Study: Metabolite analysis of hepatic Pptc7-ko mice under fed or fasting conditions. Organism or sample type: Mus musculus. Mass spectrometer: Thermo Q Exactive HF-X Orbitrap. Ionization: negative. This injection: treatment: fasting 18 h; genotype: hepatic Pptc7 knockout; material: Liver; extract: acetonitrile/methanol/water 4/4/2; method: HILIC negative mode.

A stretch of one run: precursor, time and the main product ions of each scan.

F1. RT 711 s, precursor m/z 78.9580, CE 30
Intense (> 30 %): 78.958
Faint (≤ 5 %): 78.913,79.002,79.005

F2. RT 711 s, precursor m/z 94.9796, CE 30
Intense (> 30 %): 76.969,94.980

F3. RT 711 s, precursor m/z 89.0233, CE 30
Intense (> 30 %): 89.023
Faint (≤ 5 %): 71.013,87.008

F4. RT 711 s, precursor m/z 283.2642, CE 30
Intense (> 30 %): 283.264

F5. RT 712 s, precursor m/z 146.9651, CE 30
Intense (> 30 %): 61.987
Faint (≤ 5 %): 57.975,60.016

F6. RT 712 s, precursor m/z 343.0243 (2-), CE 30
Intense (> 30 %): 183.017,252.039,310.045
Moderate (5–30 %): 128.034,143.045,153.066,160.007,179.046,197.033,197.056,197.963,209.033,214.989,223.012,235.012,237.028,241.005,253.043,254.055,264.039,266.055,269.000,336.000,348.001
Faint (≤ 5 %): 171.077,343.020,345.035,381.988

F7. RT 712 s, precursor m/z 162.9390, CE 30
Intense (> 30 %): 61.987

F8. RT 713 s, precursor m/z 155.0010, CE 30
Intense (> 30 %): 59.013
Faint (≤ 5 %): 58.983

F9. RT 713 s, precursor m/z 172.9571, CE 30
Intense (> 30 %): 154.947
Moderate (5–30 %): 172.957

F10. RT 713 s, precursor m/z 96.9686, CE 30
Intense (> 30 %): 78.958
Moderate (5–30 %): 96.969

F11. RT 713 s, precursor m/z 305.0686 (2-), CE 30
Intense (> 30 %): 128.034,143.045,179.045,210.088,254.078,272.089
Moderate (5–30 %): 74.024,86.024,99.055,100.003,105.996,146.045,153.066,160.007,166.098,167.046,169.061,175.018,185.056,197.056
Faint (≤ 5 %): 141.066,145.061,167.082,177.033,192.078,203.049,226.083,228.099

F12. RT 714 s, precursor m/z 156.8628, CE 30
Intense (> 30 %): 59.013

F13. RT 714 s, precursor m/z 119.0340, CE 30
Intense (> 30 %): 55.900,57.228,58.487,63.119,81.463,86.144,90.872,94.029,98.475,111.363

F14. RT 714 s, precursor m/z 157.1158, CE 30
Intense (> 30 %): 59.013
Faint (≤ 5 %): 58.983

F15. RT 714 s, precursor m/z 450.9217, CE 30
Intense (> 30 %): 59.013,156.990
Faint (≤ 5 %): 58.983,254.907,370.868

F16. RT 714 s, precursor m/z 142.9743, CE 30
Intense (> 30 %): 59.013,88.915,116.025
Moderate (5–30 %): 50.081,68.023,74.961

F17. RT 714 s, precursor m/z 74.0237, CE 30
Intense (> 30 %): 74.024
Faint (≤ 5 %): 73.982,74.003,74.064,74.066

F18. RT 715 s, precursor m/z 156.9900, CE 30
Intense (> 30 %): 59.013

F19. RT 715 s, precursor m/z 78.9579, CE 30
Intense (> 30 %): 78.958
Faint (≤ 5 %): 78.912,79.002

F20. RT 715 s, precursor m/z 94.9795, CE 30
Intense (> 30 %): 76.969,94.980

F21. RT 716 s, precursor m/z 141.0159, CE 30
Intense (> 30 %): 59.013
Moderate (5–30 %): 57.019,69.100,97.022,112.891

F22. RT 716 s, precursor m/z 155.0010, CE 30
Intense (> 30 %): 59.013

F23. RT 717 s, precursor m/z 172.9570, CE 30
Intense (> 30 %): 154.946
Moderate (5–30 %): 172.957

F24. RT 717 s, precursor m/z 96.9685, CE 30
Intense (> 30 %): 78.958
Moderate (5–30 %): 96.969

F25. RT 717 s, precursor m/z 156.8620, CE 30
Intense (> 30 %): 59.013

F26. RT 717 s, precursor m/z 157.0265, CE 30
Intense (> 30 %): 59.013

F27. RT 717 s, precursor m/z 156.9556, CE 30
Intense (> 30 %): 59.013

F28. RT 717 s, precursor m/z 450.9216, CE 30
Intense (> 30 %): 59.013,156.990

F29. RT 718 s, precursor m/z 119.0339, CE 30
Intense (> 30 %): 52.905,59.013,68.994,77.984,85.993,88.000,107.974

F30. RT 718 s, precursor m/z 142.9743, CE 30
Intense (> 30 %): 59.013,98.128,116.024
Moderate (5–30 %): 58.897,61.017,82.906

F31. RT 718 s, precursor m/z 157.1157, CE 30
Intense (> 30 %): 59.013
Faint (≤ 5 %): 58.983

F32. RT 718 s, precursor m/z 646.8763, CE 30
Intense (> 30 %): 59.013,156.990
Faint (≤ 5 %): 254.967,300.035,352.860,370.839

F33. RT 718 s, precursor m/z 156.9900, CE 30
Intense (> 30 %): 59.013
Faint (≤ 5 %): 58.983

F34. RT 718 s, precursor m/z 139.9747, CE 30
Intense (> 30 %): 59.013
Faint (≤ 5 %): 73.885

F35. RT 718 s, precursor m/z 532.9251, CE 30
Intense (> 30 %): 59.013,141.016
Moderate (5–30 %): 156.990

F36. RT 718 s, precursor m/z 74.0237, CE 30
Intense (> 30 %): 74.024
Faint (≤ 5 %): 73.982,74.003

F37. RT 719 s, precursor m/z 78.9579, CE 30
Intense (> 30 %): 78.958
Faint (≤ 5 %): 78.912,79.002

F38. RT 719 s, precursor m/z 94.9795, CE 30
Intense (> 30 %): 76.969,94.980

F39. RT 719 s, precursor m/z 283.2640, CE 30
Intense (> 30 %): 283.264

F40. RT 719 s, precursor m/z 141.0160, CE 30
Intense (> 30 %): 59.013
Moderate (5–30 %): 60.181,64.810,68.788,80.900,113.320,116.623,136.794
Faint (≤ 5 %): 64.808,85.527

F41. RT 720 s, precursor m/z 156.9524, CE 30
Intense (> 30 %): 59.013

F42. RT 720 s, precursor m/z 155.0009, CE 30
Intense (> 30 %): 59.013
Faint (≤ 5 %): 58.983

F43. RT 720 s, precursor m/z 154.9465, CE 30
Intense (> 30 %): 59.013
Moderate (5–30 %): 154.947

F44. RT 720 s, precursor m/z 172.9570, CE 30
Intense (> 30 %): 154.946
Moderate (5–30 %): 172.957

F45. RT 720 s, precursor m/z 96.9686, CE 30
Intense (> 30 %): 78.958
Moderate (5–30 %): 96.969

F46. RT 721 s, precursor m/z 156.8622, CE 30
Intense (> 30 %): 59.013

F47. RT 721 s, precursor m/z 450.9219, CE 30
Intense (> 30 %): 59.013,156.990

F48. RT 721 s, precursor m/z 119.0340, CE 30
Intense (> 30 %): 55.949,70.948,72.972,85.883,96.020,98.099,114.988

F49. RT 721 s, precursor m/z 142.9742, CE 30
Intense (> 30 %): 59.013,61.017
Moderate (5–30 %): 54.972,60.956

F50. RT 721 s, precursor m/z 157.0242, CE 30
Intense (> 30 %): 59.013

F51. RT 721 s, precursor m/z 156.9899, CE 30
Intense (> 30 %): 59.013
Faint (≤ 5 %): 58.983
